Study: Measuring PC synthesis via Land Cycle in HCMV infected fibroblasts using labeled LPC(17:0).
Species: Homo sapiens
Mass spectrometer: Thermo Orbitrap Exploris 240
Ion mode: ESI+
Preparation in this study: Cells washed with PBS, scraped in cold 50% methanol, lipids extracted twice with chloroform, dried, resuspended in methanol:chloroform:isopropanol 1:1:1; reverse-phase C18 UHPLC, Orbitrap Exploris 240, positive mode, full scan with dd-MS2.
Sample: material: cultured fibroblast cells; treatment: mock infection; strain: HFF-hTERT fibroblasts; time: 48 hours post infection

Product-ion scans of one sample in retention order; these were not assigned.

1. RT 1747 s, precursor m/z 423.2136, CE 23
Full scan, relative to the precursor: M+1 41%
60.0269	10.5%
86.0086	11.2%
185.8512	9.5%
200.0608	9.4%
202.0658	17.1%
203.2077	11.1%
219.9315	9.9%
291.9042	9.9%
401.1535	11.8%
423.2131	100.0%

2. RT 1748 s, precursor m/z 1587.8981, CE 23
162.2089	74.6%
183.6952	74.5%
187.4806	84.4%
234.4263	80.3%
385.7339	87.0%
398.5114	100.0%
507.8911	74.2%
673.1165	92.5%
733.7458	83.5%
1274.9287	89.3%

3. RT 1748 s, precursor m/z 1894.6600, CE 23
334.9816	98.1%
512.1962	91.8%
1054.5476	77.8%
1205.5400	95.5%
1259.2834	78.6%
1529.5615	86.8%
1557.8591	89.6%
1612.1189	87.4%
1673.1483	100.0%

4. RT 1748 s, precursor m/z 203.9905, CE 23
63.9142	13.2%
78.9649	14.2%
118.0480	14.3%
198.0935	13.6%
203.9908	100.0%

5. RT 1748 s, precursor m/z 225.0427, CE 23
68.0455	25.1%
225.0432	100.0%

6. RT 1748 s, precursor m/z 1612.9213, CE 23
173.6155	54.4%
180.6808	55.6%
202.0888	100.0%
303.1165	54.3%
325.7986	55.9%
353.8162	55.7%
386.5857	59.1%
661.1791	54.9%
958.2154	55.3%
1019.0019	58.8%

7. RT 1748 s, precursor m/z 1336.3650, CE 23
150.1986	87.3%
177.1635	72.9%
338.8028	78.3%
372.7381	85.7%
724.7324	82.0%
753.5792	100.0%
1171.7327	77.9%

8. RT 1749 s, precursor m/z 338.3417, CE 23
62.0176	46.2%
108.1029	44.6%
160.9580	49.4%
185.0907	54.2%
215.0981	42.0%
338.3419	100.0%

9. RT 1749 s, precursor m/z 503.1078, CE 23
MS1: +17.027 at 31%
167.0550	32.3%
206.0778	29.9%
281.0520	37.2%
299.0617	100.0%
415.0365	91.7%
417.4103	26.4%
437.2816	29.8%
460.4875	26.4%
468.3466	26.6%

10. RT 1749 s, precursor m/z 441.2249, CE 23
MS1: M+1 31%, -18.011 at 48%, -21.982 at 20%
54.9937	3.5%
72.0789	3.7%
144.9471	3.0%
207.0188	3.5%
244.9021	3.8%
376.8369	3.8%
441.2243	100.0%

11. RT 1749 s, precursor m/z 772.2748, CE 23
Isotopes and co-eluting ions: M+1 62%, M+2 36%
85.0728	90.9%
173.8615	100.0%
228.9341	95.8%
730.3433	91.6%

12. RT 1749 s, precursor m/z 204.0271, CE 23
88.9779	12.5%
115.8562	10.0%
182.9173	11.2%
204.0271	100.0%

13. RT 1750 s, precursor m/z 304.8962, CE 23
88.9783	100.0%
99.1229	75.6%
145.1264	66.5%
297.9725	74.9%

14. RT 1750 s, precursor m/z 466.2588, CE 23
54.9818	94.2%
128.0796	86.1%
147.1230	91.1%
179.0985	93.7%
211.7510	98.8%
221.7560	97.0%
398.9247	100.0%
401.4784	97.7%

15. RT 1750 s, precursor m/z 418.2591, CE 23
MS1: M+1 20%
56.9879	94.3%
119.9994	84.3%
172.9738	78.8%
220.1973	100.0%
249.9234	81.0%
274.7636	85.9%

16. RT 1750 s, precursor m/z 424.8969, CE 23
108.9465	98.6%
112.0506	92.6%
123.0687	83.3%
287.7847	100.0%

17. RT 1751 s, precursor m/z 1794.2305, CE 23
174.0205	82.5%
198.0543	72.4%
206.7778	80.2%
220.2216	84.5%
811.3377	100.0%
878.2335	72.6%
885.3043	73.5%
935.3799	73.2%
972.3862	70.4%
1493.9652	91.9%

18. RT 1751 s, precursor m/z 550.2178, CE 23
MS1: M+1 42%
66.8968	92.8%
89.0963	81.3%
94.0078	83.6%
133.9674	72.6%
135.0954	82.8%
321.2301	100.0%
512.8536	73.1%

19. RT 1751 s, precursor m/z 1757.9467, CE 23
154.2558	56.5%
202.0888	100.0%
495.2722	65.3%
756.6502	63.5%
837.8088	57.9%
1028.8528	63.7%
1093.5712	68.6%

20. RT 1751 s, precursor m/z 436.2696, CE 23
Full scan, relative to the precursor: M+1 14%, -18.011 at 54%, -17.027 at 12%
104.0636	85.1%
202.7663	91.9%
212.0100	93.0%
218.9571	100.0%
307.1049	84.9%

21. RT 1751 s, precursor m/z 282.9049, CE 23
120.0461	68.9%
174.8974	57.5%
201.0695	100.0%

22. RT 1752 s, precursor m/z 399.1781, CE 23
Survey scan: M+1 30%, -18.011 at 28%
57.0853	2.4%
114.1228	3.1%
116.0715	2.8%
195.0764	2.5%
233.9606	2.5%
399.1776	100.0%

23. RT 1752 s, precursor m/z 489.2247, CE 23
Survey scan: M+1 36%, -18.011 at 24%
97.8732	7.5%
192.7713	6.7%
409.0777	7.7%
418.9931	7.2%
489.2251	100.0%

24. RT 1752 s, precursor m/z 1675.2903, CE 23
150.9916	51.7%
178.5143	55.1%
202.0888	100.0%
260.4533	65.8%
267.1913	53.3%
281.0410	53.1%
400.3021	60.2%
503.9712	75.1%
712.5500	58.2%
909.3510	59.6%

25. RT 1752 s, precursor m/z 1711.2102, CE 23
182.9674	86.7%
204.1172	83.1%
216.0276	76.1%
232.3613	87.9%
403.3718	94.9%
437.5550	100.0%
586.0342	92.7%
651.9210	90.8%
880.7873	98.3%

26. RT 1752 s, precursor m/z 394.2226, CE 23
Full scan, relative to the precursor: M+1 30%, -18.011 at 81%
59.9379	90.8%
101.8605	85.0%
111.9713	97.5%
191.2028	88.6%
195.1219	87.9%
341.7236	100.0%
358.9320	87.8%

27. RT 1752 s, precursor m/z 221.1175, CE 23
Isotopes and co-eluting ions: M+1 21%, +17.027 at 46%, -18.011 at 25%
79.0554	6.1%
87.9873	5.6%
90.9766	39.7%
221.1172	100.0%

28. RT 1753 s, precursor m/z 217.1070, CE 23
155.0706	36.6%
203.8126	24.6%
217.1060	100.0%

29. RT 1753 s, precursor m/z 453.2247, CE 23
51.0347	30.3%
78.8873	34.3%
100.1084	29.6%
203.0707	29.9%
208.8784	31.1%
453.2244	100.0%

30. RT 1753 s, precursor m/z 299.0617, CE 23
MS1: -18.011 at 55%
79.9358	52.8%
141.9977	48.1%
204.1676	52.5%
254.1116	53.1%
299.0622	100.0%

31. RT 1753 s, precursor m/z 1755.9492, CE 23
234.6693	76.6%
288.3843	91.5%
313.6539	86.2%
339.7755	78.5%
642.3653	86.3%
693.3266	91.4%
852.3547	100.0%
1029.5104	83.7%
1589.4563	89.6%
1619.5962	98.6%

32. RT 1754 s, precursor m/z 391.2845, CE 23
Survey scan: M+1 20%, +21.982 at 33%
59.0258	100.0%
65.0257	93.9%
75.0257	82.7%
75.9583	97.2%
292.2136	82.9%

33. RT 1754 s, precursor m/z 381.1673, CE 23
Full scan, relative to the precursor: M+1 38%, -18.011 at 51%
65.9682	6.8%
99.9214	7.2%
117.9653	6.9%
119.1338	6.7%
198.2121	7.0%
231.8867	6.2%
321.9667	6.6%
381.1674	100.0%

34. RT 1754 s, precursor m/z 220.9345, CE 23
90.9767	100.0%

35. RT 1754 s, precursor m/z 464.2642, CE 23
51.0151	100.0%
58.0623	76.0%
59.8963	87.3%
94.9211	81.5%
157.9749	74.9%
313.2874	83.6%
378.3829	73.5%

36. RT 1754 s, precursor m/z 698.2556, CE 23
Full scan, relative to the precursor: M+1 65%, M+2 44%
200.9000	48.2%
216.2393	45.8%
239.0952	83.4%
272.7507	44.5%
295.1036	100.0%
369.1227	58.7%
457.1514	49.8%
566.1075	54.9%
585.8641	43.3%
646.8456	48.7%

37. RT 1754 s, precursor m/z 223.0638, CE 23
50.0677	11.7%
56.9899	13.4%
75.0693	10.9%
78.8883	14.0%
102.1188	13.2%
203.0852	61.8%
223.0638	100.0%

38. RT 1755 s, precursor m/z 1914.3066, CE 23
156.3015	83.7%
157.2476	77.1%
160.1357	100.0%
221.2475	79.7%
322.9709	74.3%
413.5216	92.6%
970.4712	98.7%
1207.9465	85.3%
1445.9729	91.8%

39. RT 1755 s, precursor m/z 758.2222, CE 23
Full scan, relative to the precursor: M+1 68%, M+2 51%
149.0451	13.8%
221.0850	16.4%
239.0952	15.8%
281.0504	28.1%
299.0616	100.0%
355.0700	44.9%
359.0283	38.5%
415.0361	37.5%
429.0884	68.7%
503.1073	61.8%

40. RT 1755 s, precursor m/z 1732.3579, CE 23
186.5788	77.6%
221.5249	86.9%
416.7056	82.5%
914.3346	100.0%
1113.8159	81.6%
1332.3004	91.0%

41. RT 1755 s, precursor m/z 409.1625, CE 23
58.5509	20.5%
75.6062	19.7%
87.4300	21.8%
88.9784	23.4%
96.4559	20.9%
104.6289	20.7%
145.5227	19.4%
175.3257	20.0%
226.8994	20.9%
409.1621	100.0%

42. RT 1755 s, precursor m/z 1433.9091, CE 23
202.0888	100.0%
260.8351	61.3%
265.0636	62.6%
282.7032	60.5%
316.0899	57.8%
386.7784	58.7%
392.0135	57.2%
473.1653	64.6%
691.6240	68.8%
1377.1144	64.2%

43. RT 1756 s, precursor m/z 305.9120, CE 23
72.0258	100.0%
102.1019	93.5%
156.0205	92.2%
234.9574	89.3%

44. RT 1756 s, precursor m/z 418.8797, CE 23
63.2211	92.3%
85.3951	93.7%
86.7413	95.8%
94.4256	88.7%
101.6534	81.9%
143.3860	86.8%
199.2920	84.4%
217.3753	82.3%
220.9342	98.2%
329.6766	100.0%

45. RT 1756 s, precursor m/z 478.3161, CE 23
150.8111	92.3%
251.0236	94.8%
313.9415	87.3%
473.4218	100.0%

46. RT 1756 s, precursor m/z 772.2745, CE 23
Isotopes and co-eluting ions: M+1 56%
94.9129	65.1%
202.0888	100.0%
261.9989	62.4%
263.9083	62.2%
659.6924	66.8%
675.2404	69.8%
731.4631	69.5%

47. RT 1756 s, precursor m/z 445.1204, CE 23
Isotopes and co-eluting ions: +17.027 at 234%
104.0342	43.2%
164.9554	41.5%
259.9676	37.4%
359.0288	100.0%

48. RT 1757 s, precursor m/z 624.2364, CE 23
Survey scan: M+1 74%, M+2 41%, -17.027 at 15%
68.9332	52.8%
102.9848	55.3%
149.9696	55.5%
153.9251	51.6%
221.0844	100.0%
331.1843	60.7%
480.4993	51.8%

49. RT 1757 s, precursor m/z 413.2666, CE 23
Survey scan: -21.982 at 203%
125.0590	16.3%
182.8419	17.8%
193.1336	19.4%
204.1172	16.9%
247.1501	19.0%
306.1386	17.0%
413.2668	100.0%

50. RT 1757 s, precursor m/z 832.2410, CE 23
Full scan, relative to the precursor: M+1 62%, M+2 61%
107.9668	12.1%
239.0952	15.1%
281.0514	14.0%
299.0621	24.4%
355.0697	100.0%
415.0361	14.2%
429.0899	16.2%
611.0444	9.8%
652.2528	9.7%
717.7289	10.6%

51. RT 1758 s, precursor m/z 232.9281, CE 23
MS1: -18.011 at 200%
79.0863	67.5%
97.0220	68.0%
130.9760	68.8%
232.9281	100.0%

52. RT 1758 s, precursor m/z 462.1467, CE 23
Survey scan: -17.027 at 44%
81.9165	89.5%
83.0637	94.1%
148.0404	84.3%
306.0734	100.0%
348.8303	90.8%
384.0393	85.9%

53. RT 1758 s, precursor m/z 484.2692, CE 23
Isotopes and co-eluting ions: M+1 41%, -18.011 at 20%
97.9694	97.4%
100.1205	91.9%
103.9041	94.4%
115.0097	100.0%
133.1702	83.7%
252.2738	94.1%
391.2655	96.8%

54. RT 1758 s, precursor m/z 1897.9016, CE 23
152.7716	70.2%
216.4305	69.8%
430.8822	75.4%
462.6268	74.8%
463.2664	82.0%
670.9832	94.2%
1646.7887	80.8%
1720.9220	100.0%

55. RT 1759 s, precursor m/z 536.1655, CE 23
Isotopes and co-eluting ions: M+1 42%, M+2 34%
98.8864	24.8%
201.1316	26.9%
202.0655	43.7%
209.9159	26.4%
281.0502	34.3%
299.0615	100.0%
415.0362	69.1%
503.1090	46.3%

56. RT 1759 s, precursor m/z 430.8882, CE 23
54.4575	32.1%
61.8179	37.1%
89.2925	40.3%
92.7088	35.3%
103.7374	36.3%
107.2061	37.8%
183.4981	34.1%
361.0258	100.0%

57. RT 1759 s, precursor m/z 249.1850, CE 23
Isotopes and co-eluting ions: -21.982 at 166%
88.9781	100.0%
112.8513	61.4%
123.9934	60.5%
199.9476	69.9%
249.1846	68.8%

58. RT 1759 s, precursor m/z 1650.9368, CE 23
300.9014	86.9%
398.2426	77.7%
409.4186	83.2%
1057.7053	100.0%
1299.8816	100.0%
1507.3549	84.7%

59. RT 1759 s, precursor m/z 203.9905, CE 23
53.8923	9.6%
70.0950	10.2%
88.9783	14.5%
105.0160	10.1%
149.9508	10.3%
167.9229	9.3%
187.2396	11.1%
190.0428	11.0%
203.9904	100.0%

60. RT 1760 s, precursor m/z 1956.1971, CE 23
289.4940	84.2%
345.5831	84.3%
387.5777	74.0%
440.8240	89.3%
497.5796	74.6%
530.7552	72.9%
534.4732	79.1%
1188.4049	84.4%
1759.1232	91.0%
1860.3025	100.0%

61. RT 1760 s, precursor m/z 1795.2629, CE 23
157.0499	89.8%
223.6982	84.3%
297.9555	90.9%
388.5471	100.0%

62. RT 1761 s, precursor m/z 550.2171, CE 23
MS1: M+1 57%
99.1109	80.2%
170.0240	93.1%
170.0833	85.2%
203.2147	84.0%
203.2477	89.1%
227.1196	94.4%
317.0602	100.0%
341.1788	94.5%
351.3656	92.0%

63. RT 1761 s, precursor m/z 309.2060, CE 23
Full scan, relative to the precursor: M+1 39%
54.2288	80.6%
54.3388	85.2%
59.5854	76.6%
69.6596	79.4%
80.5726	82.3%
104.7013	84.7%
119.0493	82.1%
133.4465	79.7%
175.9492	80.9%
221.8794	100.0%

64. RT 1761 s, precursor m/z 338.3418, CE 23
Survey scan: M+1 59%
88.9776	30.9%
300.6716	31.3%
308.0479	24.1%
338.3420	100.0%

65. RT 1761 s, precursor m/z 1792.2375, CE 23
401.4394	82.9%
434.0285	76.7%
469.5430	95.4%
610.6757	81.5%
695.3587	85.9%
893.5981	100.0%
986.2206	91.4%
1094.2407	88.7%

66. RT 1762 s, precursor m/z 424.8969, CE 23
156.8898	84.6%
234.0681	94.8%
308.8505	100.0%
317.3291	95.6%

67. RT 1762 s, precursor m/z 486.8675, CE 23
208.8190	85.2%
225.7604	92.7%
230.2209	87.6%
252.1334	100.0%

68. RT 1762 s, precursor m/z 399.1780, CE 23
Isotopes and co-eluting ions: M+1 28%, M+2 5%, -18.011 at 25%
53.7565	2.5%
107.0730	2.0%
130.9372	2.1%
399.1776	100.0%

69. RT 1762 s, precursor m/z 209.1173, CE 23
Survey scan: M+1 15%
135.0803	88.2%
209.1171	100.0%

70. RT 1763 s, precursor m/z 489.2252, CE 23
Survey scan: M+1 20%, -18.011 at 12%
58.9581	7.8%
107.9162	7.6%
121.8654	6.9%
206.8526	6.6%
243.9301	6.8%
293.8775	7.6%
418.9969	8.0%
489.2243	100.0%

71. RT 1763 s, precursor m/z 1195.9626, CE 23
137.7788	86.0%
200.4438	87.0%
200.4561	85.8%
203.7307	87.6%
803.9169	83.4%
876.8861	93.5%
969.7762	100.0%

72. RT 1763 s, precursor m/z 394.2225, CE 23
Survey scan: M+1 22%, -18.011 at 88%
50.0716	89.4%
120.1467	94.1%
123.0654	93.4%
167.9767	85.1%
188.0936	100.0%

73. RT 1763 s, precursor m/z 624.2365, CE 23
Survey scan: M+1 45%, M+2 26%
83.0245	83.3%
129.9634	87.3%
216.9610	80.4%
259.7964	87.4%
295.8046	100.0%
334.7407	83.6%
515.6194	81.3%

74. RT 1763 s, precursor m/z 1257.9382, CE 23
169.1964	84.8%
322.0151	81.8%
354.9406	95.7%
405.6683	79.4%
909.2552	100.0%
1029.8525	94.5%
1175.4758	91.5%

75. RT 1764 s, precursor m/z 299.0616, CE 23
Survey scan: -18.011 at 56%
84.1128	85.2%
111.8605	88.8%
129.9250	78.4%
137.0739	84.4%
263.1166	77.9%
299.0612	100.0%

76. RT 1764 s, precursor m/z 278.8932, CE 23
67.9762	98.2%
89.0927	88.4%
247.2760	90.4%
252.7947	100.0%

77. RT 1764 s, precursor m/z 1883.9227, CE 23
178.9050	84.8%
295.0278	80.4%
300.7310	83.7%
319.2469	92.6%
385.4040	100.0%
516.0206	98.2%
719.7808	95.8%
766.5183	89.6%

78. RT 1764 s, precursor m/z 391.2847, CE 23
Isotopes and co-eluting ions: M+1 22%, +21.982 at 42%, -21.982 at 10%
50.9418	74.1%
103.0089	75.0%
292.9408	78.6%
303.9446	100.0%
325.2650	80.4%
339.7674	83.8%
376.2543	92.3%

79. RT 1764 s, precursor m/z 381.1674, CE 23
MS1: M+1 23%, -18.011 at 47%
107.9621	6.5%
134.0266	6.9%
240.8157	6.0%
311.9511	5.9%
381.1671	100.0%

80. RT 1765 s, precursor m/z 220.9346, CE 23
58.0172	17.6%
90.9766	100.0%
100.0868	18.9%
129.1479	15.7%

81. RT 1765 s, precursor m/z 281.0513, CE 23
94.1283	44.8%
102.0780	42.3%
121.8565	39.9%
127.8528	42.4%
140.9432	45.8%
208.0656	42.3%
261.3275	43.0%
270.0187	40.3%
281.0511	100.0%

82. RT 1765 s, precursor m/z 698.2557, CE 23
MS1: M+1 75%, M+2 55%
80.9481	56.0%
147.8265	35.6%
201.8133	40.8%
208.8424	33.8%
221.0855	43.4%
267.1246	37.2%
295.1031	100.0%
299.0626	38.0%
369.1221	43.6%
493.4992	33.7%

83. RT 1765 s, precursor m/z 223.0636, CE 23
65.9542	13.4%
116.0355	14.0%
139.1313	14.7%
223.0633	100.0%

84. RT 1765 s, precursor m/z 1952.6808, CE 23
184.4243	90.2%
209.0952	98.7%
684.9823	97.0%
1021.2092	82.6%
1034.5631	79.9%
1086.2803	97.6%
1102.3528	85.4%
1296.8856	84.8%
1595.1687	96.1%
1917.7950	100.0%

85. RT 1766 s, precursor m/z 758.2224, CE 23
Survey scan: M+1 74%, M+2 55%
203.0850	19.5%
221.0846	13.6%
239.0945	20.5%
281.0505	33.3%
299.0615	100.0%
355.0701	37.1%
359.0285	38.2%
415.0368	46.4%
429.0884	59.5%
503.1069	49.7%

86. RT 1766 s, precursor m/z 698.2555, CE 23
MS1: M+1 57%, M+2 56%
74.4808	100.0%
76.4808	91.4%
92.0114	78.5%
146.7862	78.4%
159.6080	91.4%
175.7459	81.0%
178.2142	88.7%
189.3422	82.6%
286.8979	82.6%

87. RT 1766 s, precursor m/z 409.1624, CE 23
73.9028	25.4%
101.8869	26.1%
167.1584	26.2%
202.0655	44.4%
318.7915	44.1%
343.1670	27.4%
409.1628	100.0%

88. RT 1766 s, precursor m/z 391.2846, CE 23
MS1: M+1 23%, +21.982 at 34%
58.0644	51.1%
63.9795	54.2%
161.0035	65.6%
202.0656	100.0%

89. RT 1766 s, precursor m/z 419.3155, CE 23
50.8357	86.0%
52.8189	89.1%
57.6617	91.3%
60.7592	93.9%
107.7716	82.9%
172.9077	94.5%
203.2734	97.1%
221.5621	98.7%
228.9345	86.1%
288.4307	100.0%

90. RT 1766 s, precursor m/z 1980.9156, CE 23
155.5754	84.8%
543.0847	95.2%
661.9764	81.5%
687.5122	100.0%
829.3250	86.5%
849.1472	92.1%
1074.6937	90.1%

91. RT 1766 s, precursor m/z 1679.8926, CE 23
153.3935	91.6%
179.9550	77.1%
188.5962	83.3%
215.5513	87.3%
277.8656	83.5%
343.0964	81.6%
445.9323	92.4%
717.1622	93.5%
1083.7598	86.8%
1131.9338	100.0%

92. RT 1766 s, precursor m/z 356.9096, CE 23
110.0984	100.0%
115.9893	92.8%
205.8082	97.0%
240.2067	80.4%
242.1973	99.3%

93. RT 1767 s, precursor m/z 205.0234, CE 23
129.0426	10.3%
184.8306	10.5%
205.0232	100.0%

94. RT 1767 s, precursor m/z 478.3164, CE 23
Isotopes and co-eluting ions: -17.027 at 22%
202.0656	100.0%
268.1232	58.5%
284.2449	54.2%
284.3532	47.2%

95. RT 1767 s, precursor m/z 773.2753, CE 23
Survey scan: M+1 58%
107.9669	100.0%
161.1795	59.1%
341.8592	89.9%
590.3272	68.7%
741.5117	73.0%

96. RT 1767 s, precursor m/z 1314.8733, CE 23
202.0656	100.0%
307.3164	61.3%
378.8334	62.8%
494.7131	57.2%

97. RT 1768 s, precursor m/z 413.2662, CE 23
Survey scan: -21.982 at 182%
78.0830	13.8%
267.7774	14.4%
282.9052	14.1%
413.2665	100.0%

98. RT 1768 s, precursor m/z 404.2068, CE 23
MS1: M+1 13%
80.0450	74.6%
88.9783	100.0%
105.1072	79.6%
216.7786	84.5%

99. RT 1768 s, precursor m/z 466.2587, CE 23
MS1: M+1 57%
76.0977	72.6%
131.0906	82.8%
164.1585	71.9%
262.2204	96.0%
417.3055	100.0%

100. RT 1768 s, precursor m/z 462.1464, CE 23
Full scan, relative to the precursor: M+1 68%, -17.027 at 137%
189.0993	79.8%
248.1767	86.2%
309.7120	94.9%
348.8877	89.0%
354.8107	87.8%
385.0612	100.0%
443.0865	81.5%
